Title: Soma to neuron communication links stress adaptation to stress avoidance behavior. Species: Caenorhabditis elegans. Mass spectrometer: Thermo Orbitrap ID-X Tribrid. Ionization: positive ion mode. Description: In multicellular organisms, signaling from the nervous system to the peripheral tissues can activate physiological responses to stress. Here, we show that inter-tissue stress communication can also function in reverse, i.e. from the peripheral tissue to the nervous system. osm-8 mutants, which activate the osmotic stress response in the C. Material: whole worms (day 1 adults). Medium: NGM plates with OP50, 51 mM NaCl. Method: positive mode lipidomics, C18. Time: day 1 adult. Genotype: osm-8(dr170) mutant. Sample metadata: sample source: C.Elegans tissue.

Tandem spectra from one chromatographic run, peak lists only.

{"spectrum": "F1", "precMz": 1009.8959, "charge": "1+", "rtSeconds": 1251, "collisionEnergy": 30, "data": [[164.661,989],[231.009,999],[286.704,943]]}

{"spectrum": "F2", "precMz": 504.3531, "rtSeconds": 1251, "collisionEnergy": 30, "data": [[55.955,173],[88.112,999],[102.128,650],[366.153,148]]}

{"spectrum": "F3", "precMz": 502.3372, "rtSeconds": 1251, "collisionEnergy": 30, "data": [[88.112,999],[102.128,373],[143.825,112],[398.473,96]]}

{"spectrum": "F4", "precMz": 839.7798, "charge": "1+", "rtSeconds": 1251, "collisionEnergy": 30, "data": [[96.088,279],[97.101,328],[189.164,245],[535.465,384],[549.486,999],[571.470,964],[597.482,612],[773.293,285]]}

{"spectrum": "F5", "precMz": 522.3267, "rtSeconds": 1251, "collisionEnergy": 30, "data": [[70.170,200],[88.112,999],[102.128,458],[141.113,178]]}

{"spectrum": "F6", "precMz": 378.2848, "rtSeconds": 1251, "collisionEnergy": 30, "data": [[68.563,367],[76.405,418],[78.666,430],[88.112,999]]}

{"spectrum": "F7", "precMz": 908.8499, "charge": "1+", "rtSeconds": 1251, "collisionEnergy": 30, "data": [[102.127,999],[103.131,241],[287.236,230],[288.244,118]]}

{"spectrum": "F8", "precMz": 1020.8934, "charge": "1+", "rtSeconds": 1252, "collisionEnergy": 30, "data": [[309.926,900],[323.091,831],[498.715,999],[740.647,979]]}

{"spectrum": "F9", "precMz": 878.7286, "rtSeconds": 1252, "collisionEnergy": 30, "data": [[120.383,153],[124.330,163],[329.545,159],[878.729,999]]}

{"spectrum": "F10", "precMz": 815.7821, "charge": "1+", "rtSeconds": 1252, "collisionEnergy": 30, "data": [[88.672,179],[492.224,189],[523.473,430],[556.530,999]]}

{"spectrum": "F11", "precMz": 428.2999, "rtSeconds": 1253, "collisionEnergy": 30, "data": [[88.112,999],[102.128,410],[197.160,366],[282.027,437],[354.025,441]]}

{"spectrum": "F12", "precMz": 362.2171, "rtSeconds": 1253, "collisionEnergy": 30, "data": [[88.112,999],[94.968,410],[102.128,900],[108.724,441],[134.498,445]]}

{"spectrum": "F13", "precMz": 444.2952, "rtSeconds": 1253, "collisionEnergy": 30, "data": [[88.112,999],[102.128,671],[150.182,239],[300.332,217]]}

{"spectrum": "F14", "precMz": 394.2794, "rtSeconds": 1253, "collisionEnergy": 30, "data": [[51.729,345],[57.371,270],[60.370,296],[69.167,331],[69.802,322],[88.112,999],[93.228,315],[100.785,293],[138.369,327],[159.724,342],[195.123,549],[312.814,339]]}

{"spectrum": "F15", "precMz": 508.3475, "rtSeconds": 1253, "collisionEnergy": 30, "data": [[88.112,999],[94.923,180],[184.010,208],[385.837,189]]}

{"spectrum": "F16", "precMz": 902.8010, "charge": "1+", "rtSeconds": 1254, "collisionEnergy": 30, "data": [[95.086,568],[97.101,352],[135.117,501],[250.253,559],[415.508,385],[602.528,468],[603.529,999],[604.538,422],[605.536,493]]}

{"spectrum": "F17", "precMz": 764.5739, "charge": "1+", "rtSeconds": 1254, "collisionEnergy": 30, "data": [[88.112,45],[102.128,999]]}

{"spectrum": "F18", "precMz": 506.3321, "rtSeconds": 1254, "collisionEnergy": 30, "data": [[54.656,135],[67.337,132],[88.112,999],[102.128,363],[105.071,120],[264.527,146]]}

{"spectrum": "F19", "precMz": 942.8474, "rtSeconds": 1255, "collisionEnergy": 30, "data": [[120.143,810],[161.708,913],[388.888,999]]}

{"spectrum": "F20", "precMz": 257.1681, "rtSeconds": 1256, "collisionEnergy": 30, "data": [[114.886,95],[126.881,92],[142.952,98],[207.780,95],[257.167,999]]}

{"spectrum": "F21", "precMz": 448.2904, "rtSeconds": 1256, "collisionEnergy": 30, "data": [[78.932,130],[88.112,999],[102.128,332],[285.133,139]]}

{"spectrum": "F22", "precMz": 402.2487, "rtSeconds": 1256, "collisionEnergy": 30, "data": [[88.112,999],[102.128,565],[253.496,173],[255.489,166]]}

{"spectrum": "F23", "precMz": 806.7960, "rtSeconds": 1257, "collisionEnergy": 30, "data": [[88.112,999],[266.337,52],[535.317,60]]}

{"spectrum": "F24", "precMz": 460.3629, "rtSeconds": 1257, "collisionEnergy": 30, "data": [[88.112,931],[102.128,721],[119.086,369],[159.065,999],[383.316,599]]}

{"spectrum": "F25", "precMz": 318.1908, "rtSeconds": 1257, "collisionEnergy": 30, "data": [[51.957,817],[53.948,999],[207.181,752],[222.118,849]]}

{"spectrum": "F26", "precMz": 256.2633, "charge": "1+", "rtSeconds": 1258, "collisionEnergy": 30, "data": [[57.425,87],[90.521,91],[99.411,100],[123.787,104],[194.008,112],[256.264,999]]}

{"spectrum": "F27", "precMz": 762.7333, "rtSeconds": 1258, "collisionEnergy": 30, "data": [[109.049,918],[167.077,999],[195.103,940],[368.356,972]]}

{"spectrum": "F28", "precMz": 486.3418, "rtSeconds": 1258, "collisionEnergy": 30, "data": [[88.112,999],[102.128,892],[280.845,307],[400.448,322]]}

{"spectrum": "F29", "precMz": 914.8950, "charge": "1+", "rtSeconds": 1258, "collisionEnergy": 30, "data": [[102.127,999],[103.131,124],[614.515,43],[615.527,54],[618.553,52],[619.559,56]]}

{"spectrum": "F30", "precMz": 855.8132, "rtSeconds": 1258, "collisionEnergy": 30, "data": [[135.163,864],[189.881,983],[366.856,999]]}
